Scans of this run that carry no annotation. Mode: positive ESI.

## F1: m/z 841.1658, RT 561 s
peak_list:
- [838.2339, 3]
- [839.0672, 9]
- [839.1951, 79]
- [841.1602, 100]

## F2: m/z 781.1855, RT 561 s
peak_list:
- [149.0440, 5]
- [168.0528, 5]
- [223.0582, 4]
- [225.0462, 5]
- [226.0472, 4]
- [237.0842, 6]
- [239.0878, 4]
- [241.0870, 5]
- [281.0554, 4]
- [285.0077, 10]
- [299.0579, 17]
- [300.0675, 18]
- [301.0577, 6]
- [302.0597, 4]
- [303.0201, 5]
- [346.9718, 5]
- [355.0681, 15]
- [356.0663, 10]
- [357.0680, 9]
- [358.0474, 5]
- [359.0127, 8]
- [360.0257, 13]
- [361.0191, 12]
- [362.0339, 5]
- [371.0818, 4]
- [373.0939, 6]
- [374.0886, 7]
- [415.0130, 5]
- [417.0341, 6]
- [419.0206, 4]
- [419.9847, 5]
- [420.9801, 5]
- [429.0844, 5]
- [777.2286, 5]
- [778.1360, 5]
- [779.2219, 100]

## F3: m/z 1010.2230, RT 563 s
peak_list:
- [1005.2247, 6]
- [1006.2262, 60]
- [1007.2246, 100]
- [1008.2234, 73]
- [1010.2226, 19]

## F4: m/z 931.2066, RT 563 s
peak_list:
- [95.0764, 2]
- [131.0432, 2]
- [158.9580, 2]
- [167.0528, 3]
- [223.0412, 2]
- [223.0634, 2]
- [237.0834, 3]
- [239.0902, 2]
- [241.0956, 2]
- [285.0046, 2]
- [299.0596, 2]
- [300.0557, 3]
- [355.0623, 2]
- [359.0295, 2]
- [468.0954, 2]
- [474.9987, 2]
- [495.0221, 2]
- [544.1204, 2]
- [560.4968, 3]
- [608.9825, 2]
- [610.9795, 2]
- [625.0406, 2]
- [627.4970, 2]
- [627.5536, 2]
- [669.9473, 2]
- [773.0896, 2]
- [774.0743, 2]
- [927.2213, 2]
- [927.2629, 5]
- [928.1276, 2]
- [928.2446, 7]
- [929.0515, 2]
- [929.2140, 44]
- [929.3340, 5]
- [929.4827, 2]
- [931.2034, 100]

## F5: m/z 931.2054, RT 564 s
peak_list:
- [101.0622, 2]
- [133.0959, 1]
- [135.0030, 1]
- [147.0661, 1]
- [167.0528, 5]
- [221.0816, 2]
- [239.0894, 4]
- [240.0822, 1]
- [241.0563, 1]
- [260.0001, 1]
- [285.0334, 1]
- [297.1005, 1]
- [355.0684, 1]
- [356.0587, 1]
- [420.9803, 1]
- [460.9640, 1]
- [534.9621, 1]
- [551.0118, 1]
- [612.9460, 1]
- [627.0369, 1]
- [773.0944, 1]
- [774.0709, 1]
- [774.1042, 1]
- [775.0748, 2]
- [859.1916, 1]
- [860.1779, 1]
- [927.2472, 4]
- [928.1326, 1]
- [928.2115, 3]
- [928.2521, 4]
- [928.8954, 1]
- [928.9929, 2]
- [929.0680, 5]
- [929.2294, 31]
- [931.2039, 100]

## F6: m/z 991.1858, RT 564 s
peak_list:
- [135.0176, 2]
- [164.0088, 2]
- [167.0578, 3]
- [198.2138, 2]
- [223.0824, 2]
- [225.0381, 3]
- [299.0696, 2]
- [300.0718, 2]
- [301.0481, 2]
- [342.0161, 2]
- [344.9811, 2]
- [355.0703, 4]
- [359.0318, 2]
- [359.0548, 3]
- [360.0196, 2]
- [421.0041, 2]
- [541.1335, 2]
- [551.0176, 2]
- [687.9543, 2]
- [855.0427, 3]
- [855.2104, 14]
- [856.0302, 3]
- [856.1983, 13]
- [857.2115, 13]
- [858.2105, 9]
- [859.2050, 5]
- [921.4097, 2]
- [987.1880, 5]
- [988.2236, 6]
- [988.9851, 2]
- [989.2153, 50]
- [989.3563, 2]
- [991.1757, 100]

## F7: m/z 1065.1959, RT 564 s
peak_list:
- [167.0531, 4]
- [223.0588, 5]
- [224.0536, 2]
- [225.0425, 2]
- [239.0974, 3]
- [297.0702, 2]
- [298.0835, 2]
- [299.0558, 2]
- [300.0753, 2]
- [355.0675, 4]
- [356.0462, 2]
- [356.0730, 4]
- [357.0676, 2]
- [359.0320, 3]
- [371.1031, 5]
- [373.0855, 1]
- [376.0734, 2]
- [414.9609, 2]
- [418.9984, 2]
- [421.0049, 2]
- [429.0859, 2]
- [431.0711, 1]
- [434.0370, 2]
- [447.1312, 2]
- [489.0668, 2]
- [490.0660, 3]
- [492.0542, 3]
- [563.0797, 2]
- [608.9955, 1]
- [758.0350, 2]
- [858.2161, 2]
- [1005.2175, 2]
- [1062.3285, 2]
- [1063.1252, 4]
- [1063.2468, 9]
- [1065.1962, 100]

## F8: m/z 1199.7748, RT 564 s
peak_list:
- [175.0319, 1]
- [563.2280, 2]
- [619.2870, 1]
- [620.2939, 1]
- [675.3535, 2]
- [730.2846, 1]
- [731.2791, 1]
- [732.4362, 1]
- [787.3738, 1]
- [841.4211, 1]
- [921.6016, 1]
- [1140.2439, 1]
- [1197.2855, 2]
- [1197.7729, 3]
- [1198.2303, 1]
- [1199.7784, 100]

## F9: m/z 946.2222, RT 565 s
peak_list:
- [118.0678, 2]
- [167.0539, 2]
- [237.0116, 2]
- [237.0760, 2]
- [238.0680, 2]
- [239.0616, 2]
- [240.0925, 2]
- [299.0682, 2]
- [355.0572, 2]
- [355.0823, 3]
- [356.0681, 2]
- [356.0929, 2]
- [357.0542, 3]
- [359.0235, 6]
- [361.0229, 3]
- [371.0590, 2]
- [371.1023, 2]
- [415.0399, 2]
- [419.0037, 2]
- [432.0853, 2]
- [445.1140, 2]
- [467.1049, 3]
- [541.1161, 2]
- [542.1044, 2]
- [543.1067, 2]
- [615.1462, 2]
- [883.2026, 2]
- [942.3057, 3]
- [943.0355, 3]
- [943.2576, 40]
- [943.3986, 24]
- [944.0325, 3]
- [944.0820, 5]
- [944.2592, 45]
- [944.4092, 23]
- [946.2219, 100]

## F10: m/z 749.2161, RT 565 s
peak_list:
- [167.0524, 4]
- [168.0522, 1]
- [223.0650, 3]
- [224.0620, 2]
- [225.0445, 3]
- [226.0372, 2]
- [227.0396, 1]
- [239.0909, 2]
- [241.0868, 1]
- [281.0482, 1]
- [285.0069, 4]
- [286.0086, 2]
- [287.0051, 2]
- [299.0578, 6]
- [300.0613, 4]
- [301.0584, 5]
- [343.0077, 1]
- [355.0655, 10]
- [356.0674, 9]
- [357.0673, 11]
- [358.0642, 3]
- [359.0269, 9]
- [360.0261, 7]
- [361.0246, 8]
- [362.0217, 3]
- [371.1010, 2]
- [372.1015, 2]
- [373.0948, 3]
- [374.0728, 1]
- [375.0759, 2]
- [429.0858, 3]
- [430.0880, 4]
- [431.0851, 5]
- [432.0851, 3]
- [433.0863, 1]
- [749.2153, 100]

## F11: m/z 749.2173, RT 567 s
peak_list:
- [149.0413, 1]
- [167.0509, 3]
- [168.0522, 1]
- [223.0638, 3]
- [224.0605, 1]
- [225.0413, 3]
- [226.0442, 1]
- [239.0926, 2]
- [240.0947, 1]
- [241.0920, 1]
- [285.0072, 4]
- [286.0079, 2]
- [287.0043, 2]
- [299.0605, 7]
- [300.0634, 4]
- [301.0572, 4]
- [302.0562, 1]
- [303.0180, 1]
- [355.0678, 8]
- [356.0664, 8]
- [357.0663, 10]
- [358.0623, 3]
- [359.0257, 8]
- [360.0273, 6]
- [361.0253, 7]
- [362.0262, 2]
- [371.0984, 1]
- [372.1047, 2]
- [373.0974, 3]
- [374.0937, 1]
- [375.0786, 1]
- [429.0880, 3]
- [430.0888, 3]
- [431.0864, 6]
- [432.0807, 2]
- [749.2162, 100]

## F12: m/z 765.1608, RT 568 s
peak_list:
- [167.0525, 1]
- [223.0614, 7]
- [224.0620, 2]
- [225.0440, 4]
- [226.0441, 1]
- [227.0410, 1]
- [281.0524, 1]
- [285.0083, 3]
- [286.0096, 2]
- [287.0050, 2]
- [297.0809, 1]
- [298.0745, 1]
- [299.0583, 8]
- [300.0594, 4]
- [301.0595, 5]
- [302.0622, 1]
- [303.0226, 1]
- [304.0115, 1]
- [355.0681, 7]
- [356.0662, 6]
- [357.0651, 7]
- [358.0682, 3]
- [359.0248, 2]
- [360.0222, 2]
- [361.0213, 2]
- [371.0987, 2]
- [372.0972, 2]
- [373.0954, 3]
- [374.0849, 1]
- [375.0774, 1]
- [429.0860, 2]
- [430.0922, 1]
- [431.0855, 2]
- [432.0913, 1]
- [763.1962, 8]
- [765.1569, 100]

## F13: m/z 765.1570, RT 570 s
peak_list:
- [167.0525, 1]
- [223.0599, 5]
- [224.0617, 2]
- [225.0449, 3]
- [226.0426, 1]
- [227.0355, 1]
- [281.0527, 1]
- [285.0078, 2]
- [286.0101, 1]
- [287.0005, 1]
- [297.0823, 1]
- [299.0605, 6]
- [300.0613, 3]
- [301.0601, 3]
- [302.0584, 1]
- [355.0687, 5]
- [356.0694, 4]
- [357.0674, 5]
- [358.0658, 2]
- [359.0320, 1]
- [359.0648, 1]
- [360.0267, 1]
- [361.0242, 1]
- [371.0987, 1]
- [372.1016, 1]
- [373.0912, 1]
- [374.0879, 1]
- [375.0828, 1]
- [429.0815, 1]
- [430.0895, 1]
- [431.0904, 1]
- [763.1935, 5]
- [765.1562, 100]

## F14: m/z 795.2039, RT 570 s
peak_list:
- [167.0544, 3]
- [223.0625, 4]
- [224.0615, 1]
- [225.0410, 3]
- [226.0397, 1]
- [237.0773, 13]
- [238.0772, 6]
- [239.0760, 5]
- [240.0760, 1]
- [285.0042, 4]
- [286.0110, 1]
- [287.0091, 2]
- [299.0601, 9]
- [300.0587, 6]
- [301.0602, 4]
- [355.0673, 11]
- [356.0683, 7]
- [357.0655, 9]
- [358.0648, 3]
- [359.0274, 7]
- [360.0260, 5]
- [361.0284, 5]
- [362.0273, 2]
- [363.0209, 1]
- [371.0987, 2]
- [372.0992, 3]
- [373.0870, 3]
- [374.0864, 2]
- [375.0791, 1]
- [417.0355, 2]
- [429.0860, 2]
- [430.0815, 2]
- [431.0833, 3]
- [432.0817, 1]
- [793.2415, 10]
- [795.2045, 100]

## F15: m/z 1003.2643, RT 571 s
peak_list:
- [158.9636, 1]
- [167.0525, 1]
- [223.0575, 2]
- [225.0533, 1]
- [226.9504, 5]
- [297.0796, 2]
- [299.0561, 4]
- [300.0674, 1]
- [355.0666, 6]
- [356.0707, 2]
- [357.0681, 2]
- [359.0318, 2]
- [360.0335, 1]
- [361.0177, 1]
- [371.1037, 1]
- [373.0923, 1]
- [374.0946, 1]
- [415.0310, 1]
- [429.0958, 2]
- [431.0941, 1]
- [445.1221, 1]
- [489.0517, 1]
- [491.0566, 1]
- [492.0529, 1]
- [564.0769, 1]
- [565.0569, 1]
- [795.2056, 2]
- [796.2009, 2]
- [797.2029, 2]
- [799.2245, 1]
- [855.2070, 1]
- [1001.1456, 1]
- [1001.1857, 1]
- [1001.2373, 1]
- [1001.2866, 1]
- [1003.2625, 100]

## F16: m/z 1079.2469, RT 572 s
peak_list:
- [169.0512, 1]
- [223.0607, 4]
- [224.0600, 2]
- [225.0395, 1]
- [239.0956, 2]
- [240.0971, 1]
- [285.0108, 2]
- [297.0782, 4]
- [298.0510, 1]
- [298.0829, 1]
- [299.0573, 10]
- [300.0638, 3]
- [301.0633, 1]
- [355.0707, 13]
- [356.0621, 4]
- [357.0686, 7]
- [358.0686, 2]
- [359.0257, 4]
- [360.0268, 1]
- [361.0246, 3]
- [371.1006, 6]
- [372.1003, 3]
- [373.0602, 3]
- [373.0916, 6]
- [374.0959, 2]
- [375.0793, 1]
- [429.0407, 1]
- [429.0899, 6]
- [430.0871, 4]
- [431.0691, 2]
- [432.0396, 1]
- [445.1295, 3]
- [447.1275, 3]
- [491.0607, 1]
- [1077.2805, 8]
- [1079.2494, 100]

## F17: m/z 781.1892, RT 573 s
peak_list:
- [149.0352, 2]
- [158.9518, 2]
- [167.0531, 4]
- [169.0447, 2]
- [175.0362, 2]
- [195.1407, 2]
- [221.0815, 2]
- [223.0584, 2]
- [225.0389, 2]
- [226.0350, 2]
- [226.9394, 2]
- [239.0669, 2]
- [239.0975, 2]
- [240.0770, 2]
- [240.1051, 3]
- [282.0285, 2]
- [285.0153, 3]
- [287.0033, 3]
- [299.0615, 3]
- [301.0527, 3]
- [344.9739, 4]
- [355.0482, 2]
- [359.0307, 6]
- [360.0236, 3]
- [361.0260, 2]
- [415.0323, 2]
- [429.0937, 2]
- [777.4050, 5]
- [778.3865, 3]
- [778.4238, 4]
- [778.6061, 2]
- [779.1367, 2]
- [779.1937, 8]
- [779.2267, 8]
- [779.4169, 3]
- [781.1851, 100]

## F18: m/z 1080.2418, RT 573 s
peak_list:
- [223.0576, 3]
- [224.0620, 1]
- [225.0432, 1]
- [285.0076, 1]
- [297.0777, 1]
- [299.0566, 4]
- [300.0660, 2]
- [301.0553, 1]
- [355.0705, 6]
- [356.0677, 3]
- [357.0654, 3]
- [358.0720, 1]
- [359.0327, 2]
- [360.0243, 3]
- [361.0252, 1]
- [371.1005, 3]
- [372.1005, 2]
- [373.0988, 4]
- [374.0785, 1]
- [415.0297, 1]
- [428.9927, 1]
- [429.0875, 2]
- [430.0936, 1]
- [431.0778, 2]
- [432.0802, 1]
- [445.1322, 1]
- [446.1141, 1]
- [447.1111, 1]
- [448.1164, 1]
- [467.0893, 1]
- [541.1244, 1]
- [1077.2343, 3]
- [1077.3545, 1]
- [1078.1898, 2]
- [1078.2819, 5]
- [1080.2451, 100]

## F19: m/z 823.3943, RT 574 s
peak_list:
- [131.0500, 1]
- [149.0375, 1]
- [167.0512, 3]
- [223.0556, 2]
- [225.0088, 1]
- [225.0481, 1]
- [239.0987, 1]
- [285.0113, 1]
- [299.0584, 2]
- [300.0585, 1]
- [301.0714, 1]
- [355.0636, 3]
- [357.0660, 1]
- [359.0292, 2]
- [360.0275, 1]
- [416.0238, 1]
- [417.0199, 1]
- [418.9437, 1]
- [418.9942, 1]
- [420.0003, 1]
- [421.9899, 1]
- [474.9766, 1]
- [490.0630, 2]
- [534.9515, 1]
- [543.0817, 1]
- [564.0908, 1]
- [689.3549, 1]
- [689.3802, 1]
- [689.5138, 11]
- [690.5231, 4]
- [691.5221, 1]
- [767.1408, 1]
- [821.0990, 1]
- [821.1944, 1]
- [821.2817, 1]
- [823.3929, 100]

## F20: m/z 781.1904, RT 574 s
peak_list:
- [135.0020, 2]
- [158.9557, 3]
- [167.0491, 10]
- [184.0649, 3]
- [225.0439, 5]
- [226.9526, 4]
- [239.0975, 2]
- [240.0976, 5]
- [241.0916, 4]
- [285.0206, 2]
- [299.0611, 6]
- [300.0634, 3]
- [301.0616, 4]
- [302.0659, 3]
- [303.0266, 2]
- [355.0771, 3]
- [356.0770, 3]
- [359.0401, 4]
- [360.0256, 2]
- [361.0077, 2]
- [420.9936, 2]
- [640.1083, 2]
- [663.4965, 2]
- [749.1259, 2]
- [777.4056, 5]
- [778.1785, 2]
- [778.2770, 2]
- [778.3432, 2]
- [778.4153, 4]
- [778.6226, 3]
- [778.7371, 3]
- [779.1805, 6]
- [779.2383, 7]
- [779.3893, 6]
- [779.5956, 2]
- [781.1884, 100]

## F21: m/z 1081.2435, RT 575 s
peak_list:
- [300.0511, 3]
- [355.0625, 4]
- [356.0732, 3]
- [357.0597, 3]
- [371.0977, 3]
- [1077.2213, 4]
- [1078.2230, 5]
- [1078.2985, 5]
- [1078.9583, 3]
- [1079.2385, 84]
- [1081.2415, 100]

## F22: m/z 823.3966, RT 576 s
peak_list:
- [167.0508, 2]
- [223.0648, 2]
- [224.0583, 1]
- [225.0293, 1]
- [239.0981, 2]
- [282.0411, 1]
- [299.0618, 3]
- [300.0654, 2]
- [301.0496, 1]
- [355.0509, 2]
- [355.0750, 3]
- [356.0711, 1]
- [357.0661, 2]
- [358.9916, 1]
- [359.0284, 2]
- [360.0309, 2]
- [362.0178, 1]
- [415.0356, 1]
- [418.9913, 1]
- [420.0039, 1]
- [431.0851, 1]
- [475.9752, 1]
- [487.0708, 1]
- [550.0010, 1]
- [639.0984, 1]
- [689.4180, 2]
- [689.5095, 6]
- [690.5115, 5]
- [753.1800, 1]
- [753.2148, 1]
- [765.1581, 1]
- [767.1641, 1]
- [821.1967, 2]
- [823.3928, 100]

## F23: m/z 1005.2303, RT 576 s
peak_list:
- [158.9637, 4]
- [167.0555, 2]
- [225.0504, 3]
- [226.9475, 11]
- [239.1004, 2]
- [270.9811, 3]
- [295.0981, 2]
- [299.0553, 3]
- [300.0422, 2]
- [300.0717, 2]
- [355.0721, 5]
- [357.0605, 2]
- [359.0277, 3]
- [373.0894, 2]
- [415.0361, 2]
- [418.9929, 3]
- [797.1751, 2]
- [1001.2824, 3]
- [1002.2227, 3]
- [1002.2645, 3]
- [1003.0005, 2]
- [1003.2657, 56]
- [1005.2303, 100]

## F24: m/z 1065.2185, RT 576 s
peak_list:
- [167.0536, 3]
- [221.0760, 2]
- [223.0595, 5]
- [226.9519, 6]
- [239.0952, 3]
- [294.9354, 2]
- [299.0490, 3]
- [327.0505, 2]
- [355.0749, 3]
- [356.0769, 3]
- [359.0486, 2]
- [371.1045, 2]
- [373.1021, 2]
- [541.1018, 2]
- [542.1330, 2]
- [857.2115, 3]
- [929.2159, 9]
- [930.0937, 3]
- [930.2291, 14]
- [931.2109, 12]
- [932.2281, 8]
- [1063.0626, 7]
- [1063.2316, 69]
- [1065.2139, 100]

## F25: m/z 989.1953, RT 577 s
peak_list:
- [167.0555, 5]
- [223.0600, 4]
- [225.0449, 2]
- [239.0891, 4]
- [240.0955, 3]
- [299.0571, 4]
- [300.0693, 4]
- [301.0630, 3]
- [355.0673, 9]
- [356.0691, 4]
- [357.0614, 3]
- [359.0327, 3]
- [429.0884, 2]
- [489.0465, 2]
- [541.1074, 2]
- [542.1189, 2]
- [565.0705, 2]
- [855.2067, 2]
- [857.2074, 2]
- [918.1539, 2]
- [929.0844, 2]
- [929.2255, 46]
- [930.2234, 36]
- [931.1086, 3]
- [931.2296, 40]
- [932.0969, 3]
- [932.2264, 20]
- [933.2164, 11]
- [934.2219, 3]
- [934.2653, 2]
- [986.2526, 3]
- [987.1431, 5]
- [987.1904, 4]
- [987.2490, 4]
- [987.2858, 5]
- [989.1938, 100]

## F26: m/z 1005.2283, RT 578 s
peak_list:
- [101.0617, 5]
- [135.0186, 3]
- [225.0405, 3]
- [239.0914, 3]
- [355.0712, 5]
- [359.0170, 3]
- [359.0552, 5]
- [434.0513, 5]
- [434.0882, 3]
- [435.0603, 8]
- [436.0769, 8]
- [469.0948, 4]
- [470.0961, 4]
- [491.0494, 3]
- [509.0882, 5]
- [541.1188, 5]
- [542.1182, 11]
- [543.1148, 21]
- [544.1130, 12]
- [545.1219, 10]
- [617.1125, 4]
- [619.1060, 4]
- [620.1359, 3]
- [932.1848, 4]
- [932.2294, 5]
- [933.1134, 5]
- [933.2242, 17]
- [934.2302, 15]
- [935.1570, 3]
- [935.2140, 4]
- [936.1857, 4]
- [1001.2215, 3]
- [1002.2603, 3]
- [1003.0924, 5]
- [1003.2537, 38]
- [1005.2278, 100]

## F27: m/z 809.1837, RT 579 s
peak_list:
- [167.0541, 2]
- [223.0579, 1]
- [224.0654, 1]
- [225.0378, 1]
- [239.0921, 1]
- [240.0949, 1]
- [284.9997, 1]
- [299.0576, 2]
- [301.0692, 1]
- [346.9768, 1]
- [355.0705, 1]
- [356.0642, 2]
- [357.0615, 1]
- [358.0544, 1]
- [359.0353, 1]
- [361.0233, 1]
- [371.0892, 1]
- [373.0902, 1]
- [415.0340, 1]
- [416.0214, 1]
- [417.0280, 1]
- [418.9724, 1]
- [419.9974, 1]
- [420.9941, 2]
- [490.0091, 1]
- [490.0526, 1]
- [491.0345, 1]
- [749.1166, 1]
- [767.0991, 1]
- [769.1437, 1]
- [807.2186, 1]
- [809.1837, 100]

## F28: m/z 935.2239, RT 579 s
peak_list:
- [930.2275, 3]
- [931.2262, 78]
- [932.2255, 100]
- [933.2247, 67]
- [935.2223, 14]

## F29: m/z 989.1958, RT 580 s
peak_list:
- [167.0508, 1]
- [239.0912, 1]
- [285.0138, 1]
- [299.0535, 2]
- [355.0693, 2]
- [356.0607, 1]
- [357.0644, 1]
- [358.0664, 1]
- [359.0276, 1]
- [371.0935, 1]
- [415.0317, 1]
- [416.0406, 1]
- [417.0407, 1]
- [418.9958, 1]
- [429.0861, 1]
- [431.0744, 1]
- [476.0044, 1]
- [476.9973, 1]
- [489.0498, 1]
- [490.0533, 1]
- [491.0350, 1]
- [491.0565, 1]
- [541.1262, 1]
- [929.1058, 2]
- [929.2290, 16]
- [930.0344, 1]
- [930.2291, 12]
- [931.0670, 1]
- [931.2258, 11]
- [932.2323, 7]
- [933.2300, 3]
- [934.2308, 1]
- [935.2283, 1]
- [987.1379, 1]
- [987.2350, 3]
- [989.1965, 100]

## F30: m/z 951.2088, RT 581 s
peak_list:
- [136.9949, 5]
- [167.0541, 5]
- [211.0176, 4]
- [225.0423, 3]
- [239.0993, 7]
- [285.0348, 4]
- [299.0612, 5]
- [355.0677, 5]
- [359.0517, 15]
- [415.0331, 4]
- [433.0722, 37]
- [434.0751, 15]
- [435.0724, 10]
- [467.1013, 39]
- [468.1046, 18]
- [469.1001, 9]
- [507.0923, 15]
- [508.1006, 5]
- [509.0955, 3]
- [541.1205, 100]
- [542.1201, 50]
- [543.1232, 35]
- [544.1129, 10]
- [545.1171, 3]
- [615.0759, 5]
- [615.1405, 24]
- [616.1495, 9]
- [617.1373, 12]
- [618.1328, 5]
- [948.2259, 3]
- [949.2195, 3]

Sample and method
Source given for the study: animalia
Instrument: maXis
Preparation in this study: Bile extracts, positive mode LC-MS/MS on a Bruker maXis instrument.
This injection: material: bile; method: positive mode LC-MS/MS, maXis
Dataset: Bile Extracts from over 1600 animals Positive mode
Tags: Bile Acids, Animals, Bile Salts
Repository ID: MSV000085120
